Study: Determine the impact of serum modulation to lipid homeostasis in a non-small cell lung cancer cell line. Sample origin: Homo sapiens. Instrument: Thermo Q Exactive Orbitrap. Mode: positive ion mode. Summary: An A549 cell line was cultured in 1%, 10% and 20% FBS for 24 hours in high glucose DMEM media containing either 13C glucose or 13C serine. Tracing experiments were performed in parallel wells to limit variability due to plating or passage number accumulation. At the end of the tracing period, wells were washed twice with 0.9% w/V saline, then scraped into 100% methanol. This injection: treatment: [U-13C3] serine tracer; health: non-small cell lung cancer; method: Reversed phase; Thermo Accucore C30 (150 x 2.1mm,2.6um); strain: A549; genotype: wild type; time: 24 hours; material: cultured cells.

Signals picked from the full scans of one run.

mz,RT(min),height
301.179,19.38,1.0e5
200.950,19.39,2.6e5
728.602,19.39,1.9e5
848.629,19.39,1.5e5
512.379,19.39,1.0e5
1070.330,19.39,1.0e5
674.504,19.40,5.3e5
713.590,19.40,1.9e5
736.611,19.40,1.7e5
691.526,19.40,1.4e5
200.308,19.40,1.3e5
450.233,19.40,1.2e5
851.249,19.40,1.2e5
886.629,19.40,1.0e5
588.353,19.40,9.6e4
686.570,19.41,5.9e5
784.621,19.41,4.0e5
781.619,19.41,1.9e5
684.577,19.41,1.8e5
470.259,19.41,1.5e5
716.199,19.41,1.3e5
804.588,19.42,5.3e5
791.535,19.42,3.9e5
586.336,19.42,1.3e5
984.669,19.42,1.1e5
557.408,19.42,1.1e5
415.036,19.42,9.7e4
235.118,19.42,8.9e4
712.587,19.43,2.7e5
784.528,19.43,2.6e5
419.316,19.43,1.2e5
1378.324,19.43,8.9e4
785.624,19.44,1.5e5
860.614,19.44,1.5e5
906.670,19.44,1.3e5
694.328,19.44,1.1e5
924.269,19.44,9.6e4
896.297,19.44,9.5e4
790.532,19.45,6.5e5
792.538,19.45,3.5e5
690.543,19.45,1.5e5
394.196,19.45,1.5e5
815.212,19.45,1.3e5
908.236,19.45,1.2e5
424.363,19.45,9.7e4
397.237,19.45,8.8e4
822.600,19.46,6.7e5
776.557,19.46,4.3e5
825.612,19.46,1.5e5
503.107,19.46,1.4e5
817.212,19.46,1.4e5
808.664,19.46,1.2e5
848.514,19.46,1.0e5
883.250,19.46,9.9e4
1100.273,19.46,9.1e4
537.395,19.47,1.2e5
496.275,19.47,1.0e5
756.634,19.47,9.2e4
391.284,19.47,9.1e4
860.271,19.48,1.4e5
572.307,19.48,1.2e5
538.538,19.48,1.2e5
520.436,19.48,1.1e5
1188.372,19.49,1.8e5
798.539,19.49,1.2e5
893.776,19.49,1.2e5
977.315,19.50,3.0e5
960.287,19.50,1.3e5
870.556,19.50,9.7e4
1189.373,19.50,2.3e5
339.289,19.50,1.0e5
778.231,19.50,1.0e5
837.683,19.51,2.3e5
641.511,19.51,1.5e5
537.489,19.51,1.4e5
738.541,19.51,1.4e5
572.524,19.52,2.7e5
839.689,19.52,1.2e5
470.260,19.52,1.1e5
556.298,19.52,1.0e5
694.329,19.52,9.8e4
738.734,19.53,1.2e5
603.496,19.54,2.4e5
778.624,19.54,2.1e5
577.479,19.54,1.6e5
685.436,19.54,1.4e5
838.685,19.54,1.4e5
818.566,19.54,1.3e5
598.541,19.55,5.3e5
1204.312,19.55,1.8e5
645.274,19.55,8.8e4
624.556,19.56,2.5e5
586.544,19.56,1.3e5
563.504,19.56,1.1e5
607.391,19.56,1.0e5
316.289,19.57,7.7e5
602.566,19.57,2.5e5
1194.064,19.57,1.4e5
318.191,19.57,1.0e5
624.501,19.58,5.6e5
631.603,19.58,3.8e5
629.512,19.58,1.1e5
848.630,19.58,9.3e4
607.520,19.59,1.3e5
334.186,19.59,8.8e4
908.649,19.60,9.8e4
772.275,19.61,4.2e5
714.588,19.61,2.3e5
791.593,19.61,9.3e4
719.544,19.62,1.4e5
892.243,19.62,1.3e5
833.703,19.63,9.3e4
588.317,19.64,8.8e4
868.670,19.65,2.1e5
802.573,19.66,3.2e5
824.553,19.66,9.7e4
767.940,19.68,1.7e5
483.441,19.68,1.5e5
777.562,19.68,1.3e5
587.549,19.69,6.7e5
829.681,19.69,6.0e5
761.654,19.69,5.4e5
610.625,19.69,3.0e5
831.690,19.69,3.0e5
734.739,19.69,1.0e5
637.559,19.69,1.0e5
500.468,19.69,9.9e4
709.515,19.69,9.6e4
666.688,19.69,9.0e4
667.528,19.70,2.2e5
310.311,19.70,1.6e5
505.423,19.70,1.3e5
369.352,19.70,1.2e5
582.593,19.70,1.1e5
641.513,19.70,9.8e4
662.573,19.71,4.4e5
821.652,19.71,3.0e5
830.684,19.72,3.1e5
282.279,19.72,1.0e5
846.637,19.73,3.4e5
688.588,19.73,2.3e5
810.637,19.73,1.1e5
1266.849,19.73,9.7e4
644.562,19.75,1.8e5
804.590,19.75,1.3e5
850.630,19.75,1.0e5
361.274,19.76,2.5e5
847.641,19.76,1.8e5
686.572,19.76,1.1e5
618.546,19.77,3.6e5
552.516,19.77,1.7e5
649.517,19.77,1.0e5
694.708,19.78,2.4e5
783.610,19.78,1.6e5
624.504,19.78,1.1e5
798.602,19.79,5.5e5
480.514,19.79,3.5e5
820.583,19.79,9.5e4
699.663,19.79,9.2e4
271.115,19.80,9.9e4
250.038,19.80,9.8e4
477.465,19.80,9.1e4
329.157,19.80,8.9e4
756.591,19.81,4.3e5
549.536,19.81,4.2e5
623.501,19.81,2.2e5
322.186,19.81,1.1e5
393.297,19.81,1.1e5
922.771,19.81,9.2e4
506.530,19.82,6.0e5
825.685,19.82,2.9e5
726.542,19.82,1.7e5
359.028,19.82,9.2e4
475.462,19.83,1.3e5
493.460,19.83,9.2e4
806.606,19.84,2.5e5
1262.392,19.84,1.5e5
647.670,19.84,1.4e5
519.489,19.84,1.0e5
934.291,19.84,9.7e4
401.075,19.84,8.7e4
826.678,19.85,4.6e5
774.539,19.85,4.2e5
664.697,19.85,3.7e5
589.555,19.85,2.3e5
808.666,19.85,1.3e5
957.271,19.85,9.7e4
1278.331,19.87,1.2e5
541.291,19.87,9.0e4
742.619,19.88,1.9e5
368.321,19.89,4.0e5
620.566,19.89,3.9e5
683.635,19.89,3.8e5
332.321,19.89,3.6e5
1279.333,19.89,1.8e5
659.552,19.89,1.1e5
792.780,19.89,9.2e4
676.532,19.90,5.5e5
654.597,19.90,3.5e5
802.573,19.90,1.8e5
1255.079,19.90,1.6e5
607.471,19.91,3.4e5
1229.065,19.91,1.4e5
1181.063,19.91,1.1e5
569.513,19.91,1.1e5
1207.078,19.91,9.7e4
1160.002,19.91,9.1e4
1186.017,19.92,2.6e5
1212.033,19.92,2.5e5
633.486,19.93,6.3e5
756.635,19.93,5.9e5
603.535,19.93,5.9e5
640.589,19.93,5.0e5
706.575,19.93,4.1e5
698.593,19.93,2.3e5
595.530,19.93,2.0e5
666.603,19.93,1.9e5
734.606,19.93,1.0e5
802.667,19.94,5.6e5
801.663,19.94,4.7e5
659.501,19.94,1.9e5
1238.048,19.94,1.1e5
782.650,19.95,2.2e5
646.577,19.95,1.3e5
784.660,19.95,1.3e5
822.638,19.96,7.0e5
667.527,19.96,4.1e5
341.305,19.96,2.8e5
311.258,19.96,1.1e5
714.604,19.97,1.4e5
733.594,19.98,2.8e5
967.262,19.98,8.9e4
1244.144,19.99,1.2e5
823.640,20.00,3.7e5
854.664,20.00,2.1e5
763.414,20.00,8.8e4
626.635,20.01,5.0e5
608.624,20.01,2.4e5
916.676,20.01,1.5e5
591.621,20.01,1.4e5
248.059,20.01,1.3e5
672.699,20.01,1.2e5
740.618,20.01,1.1e5
796.621,20.02,7.0e5
801.685,20.02,5.7e5
770.605,20.02,4.6e5
846.292,20.02,3.0e5
905.658,20.02,1.2e5
694.328,20.02,9.5e4
880.675,20.02,9.0e4
832.663,20.03,4.2e5
836.165,20.03,2.4e5
620.598,20.03,2.1e5
821.733,20.03,1.5e5
1219.364,20.03,9.3e4
512.379,20.03,8.8e4
777.645,20.04,2.6e5
563.534,20.04,1.4e5
844.722,20.05,6.1e5
800.673,20.05,3.6e5
792.672,20.05,2.3e5
903.654,20.05,1.8e5
825.174,20.05,1.3e5
602.586,20.05,1.2e5
893.626,20.06,2.8e5
920.645,20.06,1.6e5
629.554,20.06,1.2e5
332.320,20.06,1.0e5
826.177,20.07,1.1e5
922.651,20.07,9.0e4
825.655,20.08,6.5e5
664.590,20.08,4.8e5
579.581,20.08,4.1e5
904.658,20.08,1.4e5
709.651,20.08,1.4e5
369.351,20.08,1.2e5
538.163,20.08,1.0e5
702.548,20.09,2.0e5
712.609,20.09,1.7e5
680.612,20.09,1.5e5
808.668,20.09,1.5e5
594.581,20.09,1.1e5
394.336,20.09,1.1e5
738.623,20.10,1.6e5
801.620,20.11,2.9e5
1336.410,20.11,1.6e5
748.587,20.11,1.5e5
565.519,20.11,9.5e4
475.414,20.12,2.7e5
576.535,20.12,1.8e5
419.351,20.12,9.5e4
505.509,20.13,4.7e5
864.646,20.13,2.9e5
918.693,20.13,2.8e5
600.556,20.13,2.1e5
890.660,20.13,1.0e5
556.297,20.13,8.9e4
852.639,20.14,4.7e5
628.602,20.14,4.4e5
851.638,20.14,3.8e5
850.633,20.14,3.6e5
553.459,20.14,1.3e5
766.655,20.14,1.2e5
851.251,20.14,9.4e4
784.667,20.15,6.9e5
800.617,20.15,5.2e5
668.595,20.15,4.2e5
796.583,20.15,1.6e5
1352.349,20.15,1.4e5
768.662,20.15,9.4e4
806.649,20.15,2.2e5
865.650,20.15,2.0e5
1008.309,20.15,9.9e4
762.636,20.17,9.6e4
782.607,20.18,5.5e5
838.630,20.18,4.9e5
919.697,20.18,1.9e5
484.472,20.18,1.8e5
804.587,20.18,1.1e5
861.680,20.18,8.9e4
780.780,20.19,1.3e5
494.529,20.19,8.7e4
841.745,20.21,1.6e5
827.630,20.21,1.6e5
818.682,20.21,1.6e5
467.446,20.21,1.1e5
867.610,20.21,1.0e5
794.643,20.21,1.0e5
819.684,20.23,1.8e5
642.580,20.23,1.1e5
778.230,20.23,8.7e4
620.598,20.24,2.5e5
726.624,20.24,1.7e5
841.243,20.24,1.0e5
824.616,20.25,3.4e5
602.588,20.25,1.0e5
322.185,20.25,9.4e4
498.470,20.25,8.9e4
669.543,20.26,1.1e5
665.591,20.26,1.1e5
812.697,20.26,9.2e4
870.685,20.28,2.1e5
690.603,20.28,1.6e5
652.588,20.28,1.5e5
786.637,20.28,1.3e5
810.683,20.28,1.2e5
630.598,20.29,3.9e5
1250.127,20.29,2.3e5
652.533,20.30,6.8e5
659.634,20.30,4.8e5
614.576,20.30,1.8e5
605.512,20.30,1.4e5
635.552,20.30,1.4e5
869.683,20.31,5.8e5
626.572,20.31,4.5e5
600.557,20.31,3.3e5
489.478,20.31,1.6e5
796.667,20.31,1.2e5
990.745,20.32,1.5e5
894.694,20.35,3.3e5
628.551,20.35,2.8e5
786.682,20.35,9.2e4
776.786,20.35,9.0e4
920.312,20.36,2.0e5
740.641,20.39,4.5e5
634.614,20.39,2.6e5
792.671,20.39,1.2e5
736.755,20.42,2.1e5
616.603,20.42,1.0e5
878.255,20.43,1.5e5
878.756,20.44,2.6e5
766.657,20.44,2.2e5
638.657,20.45,2.6e5
829.707,20.46,6.1e5
310.310,20.46,1.5e5
694.720,20.46,8.8e4
615.580,20.47,5.1e5
369.352,20.47,3.4e5
849.683,20.47,1.2e5
563.446,20.47,1.2e5
1082.327,20.47,1.1e5
640.614,20.47,1.0e5
365.106,20.47,9.5e4
322.177,20.47,9.4e4
384.193,20.47,9.2e4
219.195,20.47,9.1e4
784.622,20.47,8.9e4
831.715,20.47,8.8e4
800.691,20.48,1.2e5
638.609,20.48,1.1e5
664.587,20.48,9.8e4
547.520,20.48,9.4e4
558.489,20.49,4.5e5
811.668,20.51,2.2e5
798.682,20.51,2.0e5
820.662,20.51,9.9e4
758.606,20.52,3.7e5
361.274,20.52,9.4e4
646.577,20.53,1.7e5
689.717,20.53,9.8e4
